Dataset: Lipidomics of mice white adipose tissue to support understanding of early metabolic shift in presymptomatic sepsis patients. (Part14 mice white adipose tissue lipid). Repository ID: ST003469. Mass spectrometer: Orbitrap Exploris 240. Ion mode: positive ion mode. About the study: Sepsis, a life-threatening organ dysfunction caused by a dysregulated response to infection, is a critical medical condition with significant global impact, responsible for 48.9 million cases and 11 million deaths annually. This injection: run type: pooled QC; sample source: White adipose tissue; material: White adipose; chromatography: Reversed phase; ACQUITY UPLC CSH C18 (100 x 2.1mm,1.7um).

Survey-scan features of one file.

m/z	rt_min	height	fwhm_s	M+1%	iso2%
448.185	1.10	1.2e6	5	42	-
476.337	1.10	1.1e6	3	-	-
233.190	1.10	6.0e5	3	-	-
454.374	1.11	2.1e6	5	37	-
620.359	1.11	1.6e6	3	47	-
564.295	1.11	1.2e6	3	-	-
335.279	1.11	1.0e6	5	-	-
403.248	1.11	8.5e5	4	-	-
352.306	1.11	5.7e5	9	-	-
424.342	1.13	1.4e6	3	23	-
478.293	1.13	7.0e5	4	-	-
732.546	1.13	6.7e5	5	-	-
410.348	1.14	1.9e6	5	23	-
291.253	1.14	8.7e5	3	17	-
530.288	1.14	8.0e5	4	32	-
688.520	1.14	7.8e5	5	37	-
349.295	1.17	1.1e6	5	18	-
644.495	1.17	8.7e5	5	37	-
366.321	1.17	6.5e5	5	26	-
400.415	1.18	2.1e6	3	28	-
600.468	1.18	8.5e5	6	34	8
305.269	1.20	6.0e5	5	18	-
556.442	1.21	8.7e5	6	31	7
539.128	1.21	7.6e5	5	40	23
224.128	1.23	8.4e5	37	-	-
282.279	1.24	5.0e6	4	20	3
521.118	1.24	2.0e6	5	46	35
512.416	1.24	8.7e5	7	32	-
300.290	1.25	3.2e6	4	20	-
584.187	1.25	1.4e6	10	53	37
458.348	1.25	8.9e5	4	24	-
556.154	1.25	8.1e5	4	46	31
468.389	1.26	8.7e5	6	26	43
414.321	1.29	1.2e6	4	24	-
284.331	1.30	7.9e5	4	21	-
424.363	1.30	6.0e5	7	33	-
330.337	1.31	6.5e6	4	22	2
417.336	1.31	6.0e5	4	30	-
370.295	1.32	1.9e6	4	23	-
398.327	1.32	6.9e5	4	29	-
227.128	1.32	6.3e5	4	-	-
293.248	1.33	2.5e6	5	21	-
298.347	1.33	7.7e5	4	22	-
400.342	1.34	4.3e6	4	26	3
692.582	1.34	1.2e6	3	41	11
482.136	1.35	2.2e6	3	42	27
447.099	1.35	2.1e6	3	44	23
510.168	1.35	7.9e5	3	36	25
600.468	1.35	7.0e5	4	36	-
539.128	1.35	6.1e5	5	-	-
302.305	1.36	4.1e6	3	22	4
317.248	1.37	6.3e5	3	-	-
357.050	1.37	6.2e5	4	35	23
309.242	1.38	3.3e6	6	20	-
494.137	1.38	2.5e6	3	-	-
277.216	1.38	1.1e6	5	-	-
354.300	1.38	8.0e5	5	22	-
556.442	1.38	7.6e5	3	-	-
382.331	1.38	6.0e5	4	-	-
449.079	1.39	7.9e6	3	40	24
431.068	1.39	5.6e6	4	39	25
466.105	1.39	2.5e6	2	-	-
415.037	1.39	1.4e6	4	45	-
426.358	1.41	2.0e6	6	34	-
502.087	1.42	5.6e6	7	-	-
494.173	1.42	3.7e6	7	-	-
449.114	1.43	8.2e6	5	19	-
203.086	1.43	6.9e6	4	-	-
226.042	1.43	6.1e6	5	-	-
283.030	1.43	5.0e6	4	-	-
241.074	1.43	4.2e6	4	-	-
285.010	1.43	3.2e6	4	-	-
228.022	1.43	3.2e6	3	-	-
227.451	1.43	2.7e6	4	-	-
209.011	1.43	2.5e6	5	-	-
209.102	1.43	1.7e6	5	-	-
229.019	1.43	1.6e6	5	-	-
283.047	1.44	7.2e6	4	15	-
375.095	1.44	6.2e6	5	-	-
322.078	1.44	6.1e6	4	-	-
227.040	1.44	4.8e6	4	-	-
229.001	1.44	4.7e6	4	-	-
250.038	1.44	4.3e6	4	-	-
506.173	1.44	3.3e6	3	-	-
462.147	1.44	2.7e6	5	-	-
267.000	1.44	2.1e6	6	-	-
359.028	1.44	2.1e6	6	-	-
517.049	1.44	2.1e6	3	-	-
268.978	1.44	1.5e6	3	-	-
249.058	1.44	1.4e6	6	-	-
341.109	1.45	5.7e6	5	-	-
531.274	1.45	5.4e6	5	50	-
605.367	1.45	5.4e6	5	-	-
548.301	1.45	3.1e6	4	-	-
604.363	1.46	8.0e6	4	-	-
503.085	1.46	4.7e6	7	25	-
523.205	1.46	4.7e6	7	-	-
524.202	1.46	3.0e6	7	-	-
256.300	1.46	2.2e6	4	-	-
424.363	1.48	1.7e6	2	-	-
487.352	1.49	1.1e6	3	-	-
363.310	1.51	8.8e5	3	-	-
480.309	1.51	8.6e5	4	-	-
505.087	1.54	4.9e6	4	49	31
568.155	1.54	4.8e6	4	46	33
311.258	1.54	9.0e5	8	23	-
480.345	1.54	8.3e5	5	-	-
582.171	1.54	7.1e5	3	-	-
380.337	1.54	6.5e5	3	-	-
432.068	1.54	6.4e5	5	-	-
324.290	1.54	5.7e5	3	-	-
561.053	1.55	7.7e5	4	55	42
545.079	1.55	6.4e5	3	-	-
412.379	1.56	1.2e6	5	30	-
319.284	1.57	6.8e5	4	25	-
373.081	1.58	3.9e6	4	29	20
558.134	1.58	2.0e6	4	44	28
654.332	1.59	8.2e6	3	38	6
710.395	1.59	4.8e6	4	44	11
637.305	1.59	2.4e6	4	39	-
682.364	1.59	2.3e6	3	37	9
597.135	1.59	8.2e5	3	-	-
510.355	1.61	5.9e5	5	31	-
438.298	1.63	9.5e5	5	24	-
595.137	1.67	1.9e6	9	57	-
658.205	1.67	1.7e6	4	63	40
613.147	1.67	1.3e6	4	62	46
224.128	1.67	8.3e5	29	-	-
504.390	1.68	1.1e6	4	31	12
381.300	1.68	5.8e5	4	24	-
532.421	1.69	9.3e5	4	40	6
441.321	1.69	7.4e5	4	27	-
486.415	1.71	6.3e5	4	27	13
523.097	1.73	6.8e6	6	44	33
505.087	1.73	6.7e6	4	45	33
540.124	1.73	6.0e6	4	47	31
568.155	1.73	4.3e6	5	50	32
429.089	1.73	1.8e6	7	37	23
561.053	1.73	6.1e5	4	57	41
630.173	1.74	2.3e6	5	50	42
462.313	1.75	1.1e6	4	27	-
357.067	1.79	7.5e5	7	21	-
613.147	1.80	1.1e6	6	53	37
464.410	1.81	1.5e6	4	33	6
556.155	1.83	1.9e6	6	45	28
373.080	1.83	1.8e6	5	33	18
521.118	1.84	4.6e6	5	48	29
382.368	1.84	3.6e6	4	26	4
300.290	1.85	1.6e6	4	22	-
584.187	1.86	2.5e6	5	56	34
631.174	1.87	1.2e6	5	-	-
686.236	1.87	7.4e5	4	63	45
540.124	1.88	5.7e6	4	47	32
505.087	1.88	4.8e6	5	46	30
428.373	1.88	4.0e6	5	28	4
582.171	1.88	1.1e6	4	47	-
503.107	1.88	6.2e5	7	44	24
568.155	1.89	6.0e6	4	47	33
540.160	1.89	8.2e5	4	45	33
561.053	1.89	6.5e5	5	47	-
387.311	1.94	5.7e5	4	25	-
326.305	1.97	8.4e5	3	-	-
568.192	1.99	6.6e6	6	60	-
576.106	1.99	5.9e6	9	-	-
581.188	2.00	2.0e6	8	-	-
268.978	2.02	5.4e6	5	-	-
298.347	2.02	5.3e6	5	-	-
536.166	2.02	4.8e6	5	-	-
267.000	2.02	4.1e6	5	-	-
227.040	2.02	3.5e6	5	-	-
227.450	2.02	3.1e6	5	-	-
577.104	2.03	6.4e6	8	40	-
229.001	2.03	3.8e6	5	-	-
341.055	2.03	3.3e6	6	-	-
250.038	2.03	3.1e6	5	-	-
283.030	2.03	2.1e6	6	-	-
570.190	2.03	1.8e6	4	-	-
598.222	2.04	6.8e6	8	50	-
286.009	2.04	2.9e6	4	-	-
203.081	2.05	5.3e6	5	-	-
238.099	2.05	4.2e6	51	-	-
226.042	2.05	3.5e6	6	-	-
429.089	2.06	3.7e6	6	-	-
518.368	2.06	2.7e6	3	-	-
207.033	2.06	2.7e6	5	-	-
523.097	2.10	4.7e6	5	44	31
540.123	2.11	3.7e6	7	-	-
598.117	2.11	2.7e6	5	-	-
568.157	2.11	1.8e6	3	41	-
579.105	2.11	1.7e6	7	-	-
542.121	2.11	1.3e6	3	-	-
528.427	2.12	2.1e6	3	44	-
472.363	2.12	1.6e6	4	26	-
642.174	2.12	1.1e6	4	-	-
240.096	2.12	9.9e5	48	-	-
508.188	2.13	7.3e5	5	-	-
201.112	2.13	7.2e5	6	-	-
714.605	2.16	2.3e6	3	-	-
690.141	2.16	2.0e6	3	59	46
480.157	2.16	1.8e6	10	39	-
892.440	2.16	1.7e6	2	66	38
742.637	2.16	9.1e5	3	49	-
327.289	2.16	5.7e5	5	-	-
580.106	2.17	1.1e6	12	-	-
632.150	2.17	1.0e6	6	55	-
707.503	2.18	4.1e6	5	39	-
690.533	2.18	3.9e6	5	-	-
685.578	2.18	3.1e6	5	-	-
373.081	2.18	1.9e6	7	30	16
714.473	2.18	1.2e6	5	44	-
431.209	2.18	1.1e6	5	14	57
531.134	2.18	6.9e5	5	39	74
466.316	2.18	6.5e5	3	-	-
353.266	2.19	6.3e6	3	24	-
745.514	2.19	5.4e6	4	46	10
415.237	2.19	3.5e6	5	27	-
515.396	2.19	2.6e6	3	69	-
313.274	2.19	2.0e6	5	20	-
331.284	2.19	1.5e6	5	-	-
706.507	2.19	1.0e6	5	-	-
515.162	2.19	1.0e6	5	-	-
1037.773	2.19	9.0e5	3	64	-
669.156	2.19	8.9e5	5	62	54
683.543	2.19	8.8e5	3	-	-
762.504	2.19	7.2e5	3	-	-
685.520	2.19	5.9e5	3	-	-
447.099	2.20	7.5e6	4	36	26
429.089	2.20	2.6e6	5	41	26
241.074	2.20	1.2e6	5	-	-
717.545	2.21	1.2e6	4	42	-
630.171	2.21	9.6e5	5	56	-
712.590	2.21	8.1e5	5	-	-
533.280	2.22	8.3e5	3	37	-
597.116	2.23	4.9e6	4	-	-
599.114	2.23	1.8e6	4	44	-
472.363	2.23	1.7e6	4	28	-
617.142	2.23	1.1e6	5	49	-
201.112	2.23	9.5e5	3	-	-
528.427	2.24	7.3e5	4	-	-
285.010	2.24	6.1e5	5	-	-
505.087	2.25	3.9e6	6	53	33
375.095	2.25	3.2e6	4	18	-
431.159	2.25	2.2e6	4	38	-
431.384	2.25	1.4e6	3	30	-
228.196	2.25	1.3e6	4	-	-
642.174	2.25	8.7e5	4	-	-
490.232	2.25	8.3e5	4	43	-
459.415	2.25	7.6e5	4	-	-
267.001	2.25	7.3e5	4	-	-
535.134	2.25	5.7e5	3	-	-
658.205	2.28	1.0e6	5	62	37
733.188	2.28	7.9e5	4	-	-
734.186	2.28	6.5e5	4	-	-
718.172	2.29	4.1e6	4	72	54
732.187	2.29	9.6e5	4	-	-
595.137	2.29	8.3e5	5	55	-
746.203	2.29	7.4e5	5	-	-
711.070	2.29	6.4e5	4	46	-
747.204	2.29	5.8e5	4	75	46
568.155	2.30	6.9e6	5	52	34
582.172	2.30	1.2e6	5	47	-
561.053	2.30	1.1e6	5	50	42
545.079	2.30	7.3e5	5	45	-
489.055	2.30	6.3e5	8	44	-
521.117	2.31	9.9e5	5	-	-
224.128	2.31	9.4e5	42	18	-
447.118	2.32	1.2e6	5	-	-
522.204	2.32	6.5e5	9	-	-
522.116	2.32	6.0e5	4	-	-
494.173	2.33	1.7e6	4	50	31
477.146	2.33	7.0e5	3	-	-
900.499	2.34	8.3e5	3	-	-
874.483	2.35	5.9e5	3	62	-
424.415	2.36	1.7e6	5	28	-
463.131	2.37	5.6e6	7	39	-
480.157	2.37	4.8e6	5	41	26
732.224	2.37	1.6e6	3	65	48
547.083	2.37	1.2e6	5	48	26
687.166	2.37	1.1e6	5	-	-
760.256	2.37	9.5e5	7	71	36
704.192	2.39	7.7e6	4	63	50
669.156	2.39	1.4e6	4	56	45
415.037	2.39	8.9e5	9	39	24
630.171	2.39	8.7e5	6	54	34
688.167	2.39	7.7e5	5	-	-
689.165	2.39	5.9e5	5	-	-
466.426	2.40	1.8e6	4	32	-
431.068	2.40	8.8e5	9	29	22
597.116	2.41	5.1e6	5	50	37
465.125	2.41	3.8e6	4	25	28
579.106	2.41	2.7e6	6	55	36
699.360	2.41	2.4e6	3	41	37
717.333	2.41	2.1e6	3	72	77
337.167	2.41	2.0e6	5	-	-
952.567	2.41	2.0e6	3	79	53
715.332	2.41	1.6e6	3	45	-
702.359	2.41	1.3e6	3	56	21
949.567	2.41	1.3e6	3	71	87
683.386	2.41	1.1e6	3	45	35
468.124	2.41	9.9e5	3	-	-
705.378	2.41	8.7e5	3	32	39
449.152	2.41	8.6e5	3	22	-
339.162	2.41	7.9e5	5	25	-
943.716	2.41	7.6e5	3	57	-
984.608	2.41	7.3e5	3	61	-
721.326	2.41	7.2e5	3	62	-
210.110	2.41	7.2e5	3	-	-
764.426	2.41	7.0e5	3	53	-
214.918	2.41	6.7e5	3	-	-
767.346	2.41	6.4e5	3	47	33
750.373	2.41	6.4e5	3	71	-
271.917	2.41	5.8e5	3	-	-
335.167	2.42	1.6e6	5	21	-
394.217	2.42	1.5e6	5	23	-
405.155	2.42	9.9e5	4	29	37
371.240	2.42	8.2e5	5	26	-
403.155	2.42	7.3e5	5	-	-
319.194	2.42	6.6e5	4	-	-
655.104	2.43	1.4e6	4	64	37
750.107	2.43	9.1e5	3	68	58
695.096	2.43	6.0e5	4	65	48
718.172	2.44	4.1e6	5	55	40
299.062	2.44	3.6e6	6	-	-
357.049	2.44	2.4e6	5	33	23
540.148	2.44	1.5e6	5	38	12
359.028	2.44	1.2e6	5	32	10
711.070	2.44	1.0e6	4	64	57
489.146	2.44	1.0e6	4	48	31
732.187	2.44	9.6e5	4	56	35
241.074	2.44	9.5e5	3	-	-
408.308	2.44	9.4e5	3	-	-
250.178	2.44	9.1e5	3	-	-
300.061	2.44	7.9e5	5	-	-
424.283	2.44	6.3e5	3	-	-
746.203	2.45	9.7e5	4	-	-
747.204	2.45	8.5e5	4	55	23
596.223	2.46	2.9e6	6	-	-
559.131	2.46	1.2e6	5	46	33
431.384	2.46	1.2e6	4	24	-
228.196	2.46	1.0e6	4	16	-
598.222	2.46	9.4e5	6	37	14
459.416	2.46	7.9e5	4	38	-
484.436	2.47	1.4e6	4	31	-
575.105	2.47	1.1e6	5	48	38
704.192	2.52	3.6e6	5	65	52
733.225	2.52	5.8e5	9	74	-
614.143	2.57	6.5e6	5	55	43
597.116	2.57	4.6e6	4	56	40
642.174	2.57	1.7e6	6	58	41
534.355	2.58	7.3e5	5	26	-
464.126	2.61	4.4e6	5	42	24
469.081	2.61	3.7e6	4	38	26
547.402	2.61	1.5e6	5	35	11
485.055	2.61	1.3e6	5	40	32
431.068	2.61	7.8e5	8	43	25
474.313	2.61	7.6e5	4	33	-
429.089	2.62	5.8e6	5	35	22
461.115	2.66	7.9e5	4	45	20
519.139	2.67	4.2e6	5	46	31
410.399	2.68	2.2e6	4	27	4
704.191	2.68	2.2e6	5	-	-
706.191	2.68	1.0e6	6	43	19
690.141	2.70	2.7e6	5	61	51
328.321	2.71	8.5e5	4	21	-
456.405	2.75	1.1e6	6	31	5
614.179	2.76	1.2e6	5	48	37
530.376	2.76	8.7e5	4	38	-
575.106	2.81	7.9e5	5	52	39
357.049	2.81	6.1e5	5	30	17
582.207	2.82	4.9e6	5	52	36
521.137	2.82	1.2e6	5	-	-
559.132	2.82	7.5e5	5	51	34
614.142	2.87	2.3e6	4	56	42
704.190	2.87	1.2e6	6	-	-
765.160	2.88	6.4e5	3	-	-
689.162	2.89	8.3e5	3	-	-
684.258	2.91	4.8e6	5	55	-
635.150	2.93	7.7e6	6	-	-
315.093	2.93	6.5e6	4	-	-
642.210	2.93	5.6e6	8	-	-
281.052	2.93	5.5e6	6	-	-
655.206	2.93	3.9e6	6	-	-
227.451	2.93	3.0e6	6	-	-
226.042	2.93	2.3e6	6	-	-
268.978	2.94	7.9e6	4	-	-
430.089	2.94	7.0e6	4	-	-
203.081	2.94	6.2e6	6	-	-
375.096	2.94	5.3e6	5	-	-
598.155	2.94	4.4e6	6	-	-
248.059	2.94	4.3e6	7	-	-
449.116	2.94	4.0e6	5	-	-
286.009	2.94	3.3e6	3	-	-
267.000	2.94	2.9e6	6	-	-
227.022	2.95	6.6e6	6	-	-
669.221	2.95	3.3e6	6	-	-
359.028	2.96	7.7e6	5	-	-
577.126	2.96	6.7e6	6	45	-
630.106	2.96	4.1e6	5	-	-
636.150	2.96	3.5e6	6	-	-
431.086	2.96	3.3e6	8	-	-
